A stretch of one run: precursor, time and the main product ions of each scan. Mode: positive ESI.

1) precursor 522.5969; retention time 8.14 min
184.0729	5
519.2642	12
520.2640	10
522.5973	100

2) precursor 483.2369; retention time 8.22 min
85.0296	13
142.9397	81
483.2381	100

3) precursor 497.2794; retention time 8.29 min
184.0724	4
226.9514	5
441.2170	24
442.2226	7
494.5677	16
495.3409	3
495.5696	6
497.2791	100

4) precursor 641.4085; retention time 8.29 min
301.2116	4
560.3584	2
577.2581	2
638.3867	3
639.3906	48
641.4066	100

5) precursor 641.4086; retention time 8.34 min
301.2254	2
311.2977	2
556.3499	1
639.3947	16
641.4073	100

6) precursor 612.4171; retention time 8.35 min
240.9211	5
612.4143	100

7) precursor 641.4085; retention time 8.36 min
184.0750	2
283.2605	2
301.2119	1
311.2987	2
638.3737	1
639.3938	18
641.4083	100

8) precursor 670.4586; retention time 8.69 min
184.0726	4
283.2652	71
284.2685	14
311.2950	80
312.2979	14
668.6170	27
670.4576	100

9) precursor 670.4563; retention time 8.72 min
283.2640	59
284.2696	12
311.2965	61
312.3006	12
447.2922	3
668.6194	26
670.4588	100

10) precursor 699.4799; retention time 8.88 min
158.9655	8
184.0733	11
226.9484	17
311.2991	5
699.4781	100

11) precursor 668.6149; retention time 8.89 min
184.0759	4
283.2649	100
284.2691	30
311.2957	94
312.2995	20
664.9488	5
665.9411	5
668.6171	41

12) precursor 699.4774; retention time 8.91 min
184.0735	3
226.9506	3
311.2954	4
312.2998	3
362.9272	4
664.4422	3
696.6431	3
699.4804	100

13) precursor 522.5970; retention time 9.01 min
184.0721	1
184.8897	1
252.8741	1
270.3179	2
271.3212	1
322.8719	1
522.5978	100

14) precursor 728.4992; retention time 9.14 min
184.0739	9
320.8715	3
340.2924	2
498.8398	2
725.8345	3
728.4998	100

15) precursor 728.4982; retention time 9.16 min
117.0920	3
184.0753	9
320.8661	3
339.2970	7
679.4689	3
728.5011	100

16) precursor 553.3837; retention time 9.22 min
415.2719	4
550.6213	8
551.6356	5
553.3846	100

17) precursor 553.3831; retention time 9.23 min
550.6344	9
551.6299	5
553.3845	100

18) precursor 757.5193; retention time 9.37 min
184.0748	75
185.0772	3
226.9497	3
697.4880	5
732.1527	5
732.4805	3
757.5204	100

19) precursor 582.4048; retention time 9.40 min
240.9175	4
302.8582	2
308.9087	2
330.8890	4
376.8948	2
582.4052	100

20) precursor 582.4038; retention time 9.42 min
158.9636	2
226.9512	2
240.9204	4
262.8677	1
308.9047	3
330.8881	2
582.4052	100

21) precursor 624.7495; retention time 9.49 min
540.0063	10
622.0288	100
623.0320	16

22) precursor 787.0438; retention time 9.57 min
184.0740	100
185.0789	4
226.9543	4
603.5377	7
605.5490	8
787.0403	31

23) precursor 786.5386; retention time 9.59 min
184.0749	100
185.0744	5
603.5358	6
604.5460	4
605.5527	9
786.5398	46

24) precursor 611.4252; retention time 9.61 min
104.1086	2
184.0722	4
200.9528	3
608.4667	2
611.4256	100

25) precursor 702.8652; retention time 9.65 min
90.9765	4
124.9995	5
158.9651	13
184.0736	100
185.0769	10
226.9527	65
362.9268	11
430.9097	6

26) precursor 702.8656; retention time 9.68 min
158.9652	29
184.0734	100
185.0766	6
226.9527	84
227.9505	5
294.9397	10
362.9277	20

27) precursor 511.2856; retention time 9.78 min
142.9393	100
144.9379	8
508.5775	36
509.5855	14

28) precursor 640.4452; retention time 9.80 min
129.9859	2
164.9224	2
184.8905	2
390.8561	4
614.7429	2
638.7549	8
640.4472	100

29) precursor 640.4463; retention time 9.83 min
129.9879	1
158.9671	1
164.9202	1
226.9524	2
283.2647	1
638.7443	2
640.4464	100

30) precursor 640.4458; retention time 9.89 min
129.9882	1
158.9679	1
216.9216	1
240.9172	1
283.2586	1
390.8610	1
637.3666	1
638.7507	1
640.4462	100

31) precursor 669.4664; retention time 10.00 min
90.9787	18
129.9878	7
158.9652	26
159.9716	5
226.9518	40
265.9627	11
283.2631	62
284.2682	13
311.2955	63
312.3008	17
352.8337	10
536.3337	6
648.7537	6
649.1018	7
667.4371	5
669.4671	100

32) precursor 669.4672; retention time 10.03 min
90.9771	2
158.9632	6
173.1579	1
226.9523	14
265.9623	2
283.2643	12
284.2679	2
311.2963	13
312.2979	2
669.4684	100

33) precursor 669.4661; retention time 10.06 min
90.9777	2
158.9657	5
173.1534	1
226.9533	7
283.2657	4
284.2691	1
311.2975	6
312.2983	1
352.8368	1
648.7645	1
669.4675	100

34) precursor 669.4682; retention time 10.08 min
90.9741	1
129.9888	1
158.9634	2
173.1554	1
226.9521	6
265.9636	1
283.2647	4
284.2666	1
302.8577	1
311.2970	5
312.3009	1
352.8377	1
420.8297	1
669.4675	100

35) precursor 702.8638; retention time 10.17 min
158.9642	25
226.9524	100
227.9554	8
265.9657	5
294.9373	7
362.9280	11
430.9183	6
669.4711	19
669.9650	14
682.7894	4

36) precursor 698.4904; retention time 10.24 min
90.9770	8
158.9640	10
218.9172	2
226.9525	42
362.9249	5
430.9102	2
698.4865	100

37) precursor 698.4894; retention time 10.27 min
90.9777	2
129.9881	1
158.9643	7
173.1582	1
218.9209	1
226.9527	16
294.9417	1
311.2981	2
312.2919	1
362.9284	3
698.4894	100

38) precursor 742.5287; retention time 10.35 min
90.9792	4
158.9652	5
226.9541	12
255.2326	34
256.2353	5
265.9644	11
283.2640	100
284.2681	19
311.2962	29
312.2888	17
340.3231	37
341.3282	10
368.3557	11
380.3128	7
408.3456	5
599.5070	5
618.5397	9
742.5272	71

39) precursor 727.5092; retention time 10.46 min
158.9699	2
216.9231	3
226.9515	5
252.8744	2
265.9632	2
727.5105	100

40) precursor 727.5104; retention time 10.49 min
90.9762	1
158.9630	1
185.1373	1
216.9224	2
226.9525	3
265.9674	1
320.8597	1
727.5107	100

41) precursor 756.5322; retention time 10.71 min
158.9661	7
184.0713	2
216.9223	7
226.9535	20
265.9622	4
352.9013	3
712.3884	3
754.4860	3
756.5314	100

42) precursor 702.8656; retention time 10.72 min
90.9766	6
158.9649	24
226.9516	100
265.9668	7
294.9419	6
362.9261	16

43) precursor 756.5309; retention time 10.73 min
90.9770	3
158.9651	3
173.1557	1
184.0718	1
197.9798	2
216.9226	6
226.9505	12
265.9635	3
420.8865	2
711.3869	2
712.3828	7
713.3846	2
756.5311	100

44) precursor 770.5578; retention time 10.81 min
90.9771	9
129.9888	5
158.9648	17
226.9530	99
227.9598	5
265.9637	9
283.2645	79
284.2675	19
294.9409	7
311.2957	85
312.2994	12
340.3238	32
341.3253	17
362.9271	24
368.3537	36
369.3535	11
380.3160	7
408.3439	7
430.9155	16
646.5753	9
770.5586	100

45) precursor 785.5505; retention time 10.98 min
90.9743	2
129.9868	3
158.9646	6
184.0766	3
226.9524	18
242.9271	4
243.9418	5
265.9555	4
311.9349	2
362.9246	3
379.9142	3
430.9115	3
447.9012	3
785.5515	100

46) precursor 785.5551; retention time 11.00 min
90.9766	3
158.9640	3
184.0732	2
226.9521	21
243.9402	7
265.9664	3
362.9301	2
447.9078	2
544.0749	2
783.5025	2
785.5515	100

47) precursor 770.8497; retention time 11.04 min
90.9771	6
158.9652	23
226.9524	100
265.9641	10
294.9405	11
362.9276	24
430.9138	14

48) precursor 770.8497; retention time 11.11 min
90.9756	5
158.9655	15
226.9526	100
227.9561	5
265.9646	8
294.9394	7
362.9274	20
430.9151	9

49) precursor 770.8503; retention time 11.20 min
90.9753	5
158.9642	14
226.9521	100
265.9616	6
294.9437	7
362.9273	22
430.9192	14
727.4664	5

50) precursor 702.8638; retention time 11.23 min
90.9773	6
158.9653	23
226.9525	100
227.9577	4
265.9636	6
294.9415	8
362.9280	14
430.9137	5

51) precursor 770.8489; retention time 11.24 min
90.9773	7
158.9643	20
226.9522	100
227.9572	8
265.9649	8
294.9407	8
362.9282	27
430.9157	15

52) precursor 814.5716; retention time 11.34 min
129.9897	3
158.9676	4
226.9516	11
265.9616	6
266.9636	3
814.5740	100

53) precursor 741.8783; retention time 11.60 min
90.9761	8
129.9876	29
158.9654	22
197.9752	7
226.9524	96
265.9644	100
266.9654	9
294.9418	5
333.9541	7
362.9218	10
401.9366	16
599.5027	9

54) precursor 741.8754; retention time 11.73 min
90.9762	7
129.9886	21
158.9655	18
197.9757	8
200.9514	9
226.9522	73
265.9631	100
266.9677	6
302.9852	4
304.9754	5
362.9292	11
401.9387	12
430.9169	5
469.9230	6
599.5061	5

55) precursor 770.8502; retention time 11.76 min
90.9774	4
158.9645	18
226.9526	100
265.9637	8
294.9420	7
362.9260	19
430.9165	16

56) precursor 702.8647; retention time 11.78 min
90.9763	8
158.9644	23
226.9522	100
294.9401	6
362.9286	14
430.9140	7

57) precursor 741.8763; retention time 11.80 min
90.9778	6
129.9883	21
158.9664	17
197.9736	15
226.9526	90
265.9629	100
362.9287	13
401.9377	12
599.5054	4
600.5074	4

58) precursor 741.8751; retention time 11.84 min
90.9784	9
129.9875	22
158.9646	28
197.9757	9
226.9532	59
265.9632	100
266.9664	5
313.2747	6
362.9242	9
401.9415	16
430.9146	5
469.9288	7
599.4993	5

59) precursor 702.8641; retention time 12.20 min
90.9773	6
158.9645	21
226.9525	100
294.9404	5
362.9260	17
430.9157	9

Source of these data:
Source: Mus musculus
Acquired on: impact
Preparation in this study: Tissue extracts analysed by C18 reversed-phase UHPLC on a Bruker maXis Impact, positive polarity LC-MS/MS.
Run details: treatment: Trichomonas colonization; method: C18 RP-UHPLC positive maXis Impact; material: vagina
MassIVE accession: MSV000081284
